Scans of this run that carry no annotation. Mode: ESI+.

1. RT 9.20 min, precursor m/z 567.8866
m/z (Th)      norm. int.
---------------------------
117.089       38
133.086       92
144.077       100
155.100       36
177.113       72
333.187       49
377.210       77

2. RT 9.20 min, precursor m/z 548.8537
m/z (Th)      norm. int.
---------------------------
133.085       7
134.086       3
144.075       6
166.087       4
177.112       5
188.103       3
333.189       5
377.219       4
545.847       2
547.342       3
548.853       100

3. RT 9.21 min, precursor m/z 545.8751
m/z (Th)      norm. int.
---------------------------
133.086       100
144.076       44
166.090       47
177.111       54
188.101       51
221.140       20
289.166       49
333.189       59
375.200       24
377.217       30
413.279       20
421.241       24
443.301       24
481.267       18
523.278       20
525.278       25

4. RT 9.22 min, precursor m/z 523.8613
m/z (Th)      norm. int.
---------------------------
124.080       15
131.074       17
133.085       100
144.076       57
166.088       35
177.111       99
178.117       16
188.100       31
210.117       14
221.136       39
289.158       27
290.171       14
333.188       52
334.193       18
375.199       15
377.212       49
378.218       15
385.261       17
399.275       14
419.230       19
463.251       18

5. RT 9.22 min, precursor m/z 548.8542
m/z (Th)      norm. int.
---------------------------
133.086       9
144.077       6
166.086       8
546.403       8
548.853       100

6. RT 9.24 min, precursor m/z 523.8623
m/z (Th)      norm. int.
---------------------------
102.067       33
124.083       30
133.084       91
144.076       100
161.115       30
166.091       34
177.112       85
221.135       56
333.189       68
375.203       37
377.210       82
385.254       29
507.270       31

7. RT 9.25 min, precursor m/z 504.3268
m/z (Th)      norm. int.
---------------------------
133.087       9
144.077       5
166.088       4
177.114       6
188.106       2
221.137       3
289.160       3
333.187       7
375.196       4
377.212       6
463.259       2
481.260       2
482.254       2
501.372       4
501.823       2
504.326       100

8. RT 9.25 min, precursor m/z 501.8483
m/z (Th)      norm. int.
---------------------------
115.964       22
133.087       100
144.076       97
155.100       23
166.089       71
177.111       85
188.097       22
199.094       25
221.139       32
265.164       36
289.163       24
333.189       76
375.199       28
377.214       54
419.228       28
421.233       36
437.225       30
457.303       21
463.246       27
481.258       23

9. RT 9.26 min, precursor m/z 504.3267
m/z (Th)      norm. int.
---------------------------
122.061       2
133.084       4
144.076       3
177.113       6
221.136       2
289.163       3
333.188       4
371.246       2
375.200       3
377.211       3
421.241       2
437.236       2
457.315       2
463.251       2
481.264       2
482.275       2
501.326       2
502.333       3
504.326       100

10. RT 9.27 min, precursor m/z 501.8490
m/z (Th)      norm. int.
---------------------------
102.068       16
133.086       78
144.075       95
166.089       18
177.113       100
178.115       23
188.102       30
217.104       15
221.143       17
289.164       25
309.180       16
331.169       20
333.190       46
375.198       21
377.215       31
378.222       14
391.205       21
421.245       23
427.304       18
443.300       15
481.259       31

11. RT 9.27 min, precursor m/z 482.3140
m/z (Th)      norm. int.
---------------------------
133.086       5
166.092       2
177.112       8
188.100       2
221.135       3
265.164       2
289.160       5
333.187       5
375.183       3
377.214       5
413.292       3
437.237       3
479.311       2
479.808       2
482.312       100

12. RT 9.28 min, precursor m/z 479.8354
m/z (Th)      norm. int.
---------------------------
133.086       73
134.086       22
144.075       86
166.090       23
177.112       100
217.106       24
221.142       41
261.132       27
289.164       42
331.180       29
333.191       72
375.197       35
377.213       52
378.221       36
419.231       26
421.246       53
427.290       24
437.234       34
457.315       29
465.256       24

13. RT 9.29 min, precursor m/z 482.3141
m/z (Th)      norm. int.
---------------------------
133.086       7
134.087       3
144.075       7
177.112       6
221.135       3
222.142       3
243.122       2
289.163       6
331.171       2
333.190       6
371.233       2
375.192       3
377.213       8
421.245       3
457.313       2
479.299       3
479.803       3
482.314       100

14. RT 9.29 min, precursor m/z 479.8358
m/z (Th)      norm. int.
---------------------------
117.091       22
124.080       20
133.085       77
144.076       100
166.090       49
173.080       18
177.111       76
178.115       19
188.100       19
221.135       21
289.161       33
333.191       59
377.214       51
399.272       18
414.285       18
419.225       23
421.242       31
429.279       23
463.256       23
471.328       18

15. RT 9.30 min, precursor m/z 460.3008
m/z (Th)      norm. int.
---------------------------
133.089       5
144.076       6
177.113       8
333.193       5
377.211       8
413.285       5
457.297       6
457.790       8
460.298       100

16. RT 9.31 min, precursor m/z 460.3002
m/z (Th)      norm. int.
---------------------------
133.087       6
144.075       6
333.180       4
377.214       5
435.280       4
437.228       5
457.793       4
460.301       100

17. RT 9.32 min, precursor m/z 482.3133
m/z (Th)      norm. int.
---------------------------
133.084       9
144.075       5
166.090       5
177.110       5
289.161       5
377.216       6
482.313       100

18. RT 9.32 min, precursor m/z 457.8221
m/z (Th)      norm. int.
---------------------------
133.085       100
144.077       91
166.089       52
177.113       56
333.193       81
339.327       43
377.216       72
421.244       58
437.241       52

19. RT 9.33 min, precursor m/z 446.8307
m/z (Th)      norm. int.
---------------------------
133.082       5
311.293       100
312.296       36
313.299       6
325.309       16
326.316       5
377.205       5
444.340       7
444.404       8

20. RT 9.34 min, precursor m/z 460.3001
m/z (Th)      norm. int.
---------------------------
133.085       6
144.072       11
333.188       13
457.793       6
460.301       100

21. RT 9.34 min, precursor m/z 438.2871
m/z (Th)      norm. int.
---------------------------
333.190       8
435.282       12
438.286       100

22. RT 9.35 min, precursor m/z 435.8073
m/z (Th)      norm. int.
---------------------------
102.071       69
133.086       60
144.072       71
166.093       59
177.114       100

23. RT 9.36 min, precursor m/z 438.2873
m/z (Th)      norm. int.
---------------------------
438.286       100

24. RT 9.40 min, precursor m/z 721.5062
m/z (Th)      norm. int.
---------------------------
721.505       100

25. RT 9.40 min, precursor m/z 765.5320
m/z (Th)      norm. int.
---------------------------
762.570       2
765.533       100

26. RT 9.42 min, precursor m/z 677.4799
m/z (Th)      norm. int.
---------------------------
677.479       100
677.935       1

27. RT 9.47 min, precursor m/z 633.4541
m/z (Th)      norm. int.
---------------------------
633.453       100

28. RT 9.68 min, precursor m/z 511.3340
m/z (Th)      norm. int.
---------------------------
133.087       6
144.074       9
166.087       6
333.189       10
511.332       100

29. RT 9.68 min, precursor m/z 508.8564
m/z (Th)      norm. int.
---------------------------
133.086       100
144.077       75
177.111       75
178.115       43
188.105       50
195.124       49
221.136       53
377.208       59

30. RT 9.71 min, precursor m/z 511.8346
m/z (Th)      norm. int.
---------------------------
289.166       25
397.270       19
455.317       18
511.837       100

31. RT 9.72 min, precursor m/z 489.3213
m/z (Th)      norm. int.
---------------------------
133.087       14
144.076       12
166.090       8
177.114       16
221.140       8
289.159       7
333.185       8
334.192       7
377.212       10
489.321       100

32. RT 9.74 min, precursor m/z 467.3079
m/z (Th)      norm. int.
---------------------------
144.076       10
177.112       8
467.310       100

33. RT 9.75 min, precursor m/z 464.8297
m/z (Th)      norm. int.
---------------------------
133.088       63
177.116       100
221.132       52
333.191       69
377.208       71
437.233       50

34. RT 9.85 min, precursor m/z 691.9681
m/z (Th)      norm. int.
---------------------------
133.085       100
144.077       89
166.087       57
177.110       96
210.112       83
333.185       54
419.226       59
421.238       93

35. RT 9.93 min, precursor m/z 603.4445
m/z (Th)      norm. int.
---------------------------
603.445       100

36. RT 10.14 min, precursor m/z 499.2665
m/z (Th)      norm. int.
---------------------------
142.937       16
419.308       4
496.815       3
497.330       6
499.265       100

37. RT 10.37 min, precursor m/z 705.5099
m/z (Th)      norm. int.
---------------------------
705.510       100

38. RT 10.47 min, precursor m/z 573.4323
m/z (Th)      norm. int.
---------------------------
573.434       100

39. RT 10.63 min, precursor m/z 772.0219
m/z (Th)      norm. int.
---------------------------
117.091       22
133.087       48
144.074       57
166.090       24
177.112       100
188.103       22
221.141       56
254.144       41
377.213       36
421.239       26
772.016       27

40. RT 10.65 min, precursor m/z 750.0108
m/z (Th)      norm. int.
---------------------------
102.069       25
117.092       25
127.152       21
133.086       100
134.086       30
144.075       53
155.098       36
157.087       23
166.089       46
177.111       84
188.101       55
210.120       23
221.139       36
254.139       36
265.161       46
333.189       44
336.252       23
377.215       30
419.218       20
485.347       21
750.011       21

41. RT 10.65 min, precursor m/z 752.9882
m/z (Th)      norm. int.
---------------------------
133.084       8
144.078       8
166.090       4
177.112       8
188.101       5
210.115       5
333.192       3
377.211       6
743.409       3
752.989       100

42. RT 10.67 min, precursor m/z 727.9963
m/z (Th)      norm. int.
---------------------------
117.092       33
131.066       22
133.087       100
144.076       63
161.118       21
166.087       97
177.111       99
178.115       17
188.103       54
210.116       27
221.136       35
232.128       17
254.135       18
333.188       38
334.198       18
359.267       16
377.218       29
421.241       26
441.313       18
463.242       18
485.355       19
499.359       20

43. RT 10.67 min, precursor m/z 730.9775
m/z (Th)      norm. int.
---------------------------
133.085       5
144.077       5
166.091       3
177.110       8
178.113       4
188.104       6
210.116       6
375.198       3
463.246       3
483.359       3
513.378       3
557.399       3
657.360       3
730.975       100

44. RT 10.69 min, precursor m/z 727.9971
m/z (Th)      norm. int.
---------------------------
117.090       39
133.084       81
134.086       26
144.076       100
166.092       47
177.114       93
188.102       61
210.118       30
221.136       61
377.213       71
421.240       29

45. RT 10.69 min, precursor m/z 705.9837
m/z (Th)      norm. int.
---------------------------
133.085       82
134.092       27
144.077       79
166.089       94
177.112       100
188.106       37
210.114       38
221.135       31
254.141       22
289.163       31
377.216       78
421.239       42
427.298       27
701.391       23

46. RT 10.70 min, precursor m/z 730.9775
m/z (Th)      norm. int.
---------------------------
117.090       4
133.085       7
144.075       9
166.090       8
177.113       8
188.101       6
210.116       6
333.183       5
377.214       6
421.240       9
728.996       5
730.977       100

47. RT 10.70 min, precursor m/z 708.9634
m/z (Th)      norm. int.
---------------------------
117.091       3
133.085       7
134.092       4
144.075       6
166.090       10
177.111       7
210.116       3
221.134       3
232.124       3
333.179       5
377.210       4
421.241       4
465.262       3
708.962       100

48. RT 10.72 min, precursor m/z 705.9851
m/z (Th)      norm. int.
---------------------------
102.069       13
117.091       14
133.085       86
144.077       60
155.099       21
166.091       25
177.111       100
178.118       11
188.100       22
199.097       11
210.115       13
221.140       23
265.165       19
333.189       23
375.194       14
377.213       19
421.239       13
457.303       12
465.263       13
487.320       15
499.360       15
543.388       14

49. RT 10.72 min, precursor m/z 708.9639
m/z (Th)      norm. int.
---------------------------
133.086       3
144.076       6
166.089       3
177.112       3
178.117       2
188.100       5
221.136       3
254.139       2
276.148       2
333.185       3
377.212       6
421.232       4
613.332       2
708.962       100

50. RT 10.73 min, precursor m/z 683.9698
m/z (Th)      norm. int.
---------------------------
102.067       18
124.078       18
133.085       55
144.077       72
166.089       85
177.112       100
188.102       43
199.093       19
199.123       17
210.115       28
221.141       27
232.129       26
333.188       32
336.766       15
375.197       16
377.215       47
378.222       17
415.251       14
421.244       28
463.244       16
465.260       15
499.357       14

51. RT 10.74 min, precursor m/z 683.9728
m/z (Th)      norm. int.
---------------------------
117.093       16
122.067       19
133.086       79
134.091       17
144.077       100
155.095       16
166.089       46
175.095       19
177.112       67
188.101       35
210.115       32
221.137       40
283.178       19
289.154       18
314.244       21
331.171       20
333.192       16
334.186       17
341.342       17
377.211       43
421.242       31
463.248       15

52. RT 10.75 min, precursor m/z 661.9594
m/z (Th)      norm. int.
---------------------------
133.086       75
134.087       16
144.075       64
166.090       52
177.111       100
188.105       51
199.098       17
199.130       18
210.114       31
221.139       26
232.124       21
289.166       15
333.190       24
377.217       33
419.222       24
421.243       25
472.331       18
657.368       19

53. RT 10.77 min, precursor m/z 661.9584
m/z (Th)      norm. int.
---------------------------
117.089       27
131.070       14
133.086       100
134.087       14
144.076       39
166.089       26
177.112       88
188.102       22
221.136       31
254.140       13
289.165       15
333.189       21
377.215       35
378.217       16
421.239       27
422.245       15
443.297       13
463.258       12
513.379       13
515.350       12
657.367       17
659.473       15

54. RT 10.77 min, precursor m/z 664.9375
m/z (Th)      norm. int.
---------------------------
122.062       1
133.085       5
144.077       11
166.091       3
177.112       5
188.103       4
210.118       2
221.136       1
331.171       2
333.188       4
377.211       5
378.213       2
419.227       2
421.242       2
422.239       2
441.320       1
463.247       2
507.275       2
543.388       1
613.336       1
657.355       2
664.938       100

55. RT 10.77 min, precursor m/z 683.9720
m/z (Th)      norm. int.
---------------------------
133.086       89
144.075       43
166.090       100
177.110       79
188.099       56
221.139       27
657.352       26

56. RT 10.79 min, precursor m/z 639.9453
m/z (Th)      norm. int.
---------------------------
111.116       15
117.090       13
133.087       100
144.076       43
166.088       36
177.112       47
188.100       17
210.114       24
221.139       25
265.164       9
289.161       11
331.173       12
333.193       11
377.217       22
378.212       13
399.279       11
419.224       13
421.241       17
463.252       11
471.328       10
485.347       11
613.343       9

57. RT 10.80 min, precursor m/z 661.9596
m/z (Th)      norm. int.
---------------------------
117.091       24
133.086       100
144.075       61
166.089       47
177.114       40
188.101       19
210.113       18
221.138       25
232.130       17
265.169       16
333.180       22
377.214       41
659.465       71

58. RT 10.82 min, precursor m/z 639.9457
m/z (Th)      norm. int.
---------------------------
102.069       15
117.091       14
133.085       87
134.088       24
144.077       62
166.088       39
175.094       20
177.112       100
210.117       20
254.144       27
265.159       14
333.190       46
377.212       25
421.237       34
422.240       15
443.291       14
455.329       16
457.315       17
471.326       15
513.373       18
569.315       14
613.345       18

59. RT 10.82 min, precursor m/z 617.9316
m/z (Th)      norm. int.
---------------------------
102.068       9
133.086       31
144.077       26
166.091       15
177.110       32
188.098       8
210.118       6
221.142       14
265.166       7
333.184       16
377.213       13
421.238       11
523.277       7
569.312       12
613.337       7
615.441       100

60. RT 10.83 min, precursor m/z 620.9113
m/z (Th)      norm. int.
---------------------------
133.086       4
134.090       2
144.077       4
166.089       4
177.113       5
188.100       3
210.118       2
333.190       2
377.210       4
620.911       100

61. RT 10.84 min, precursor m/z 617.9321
m/z (Th)      norm. int.
---------------------------
124.082       10
133.086       50
144.075       44
166.089       44
177.113       56
188.105       13
210.112       18
221.136       24
232.128       13
265.162       11
287.144       11
289.164       10
333.187       20
375.199       10
377.215       30
393.216       13
421.241       17
465.272       11
499.361       15
543.392       13
613.339       18
615.441       100

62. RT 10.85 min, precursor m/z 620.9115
m/z (Th)      norm. int.
---------------------------
133.084       6
144.076       7
166.089       2
177.113       6
188.100       2
210.112       3
221.135       3
333.190       4
377.212       4
378.211       2
419.217       4
465.269       2
485.340       2
500.361       3
513.384       2
613.335       3
618.433       2
620.910       100

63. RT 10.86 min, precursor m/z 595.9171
m/z (Th)      norm. int.
---------------------------
124.084       36
133.085       68
144.076       59
166.091       27
177.111       100
188.106       39
289.163       23
333.178       24
377.217       33
569.306       43

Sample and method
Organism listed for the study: Homo sapiens
MS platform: maXis
Run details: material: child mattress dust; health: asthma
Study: Mattress Dust
Keywords: asthma
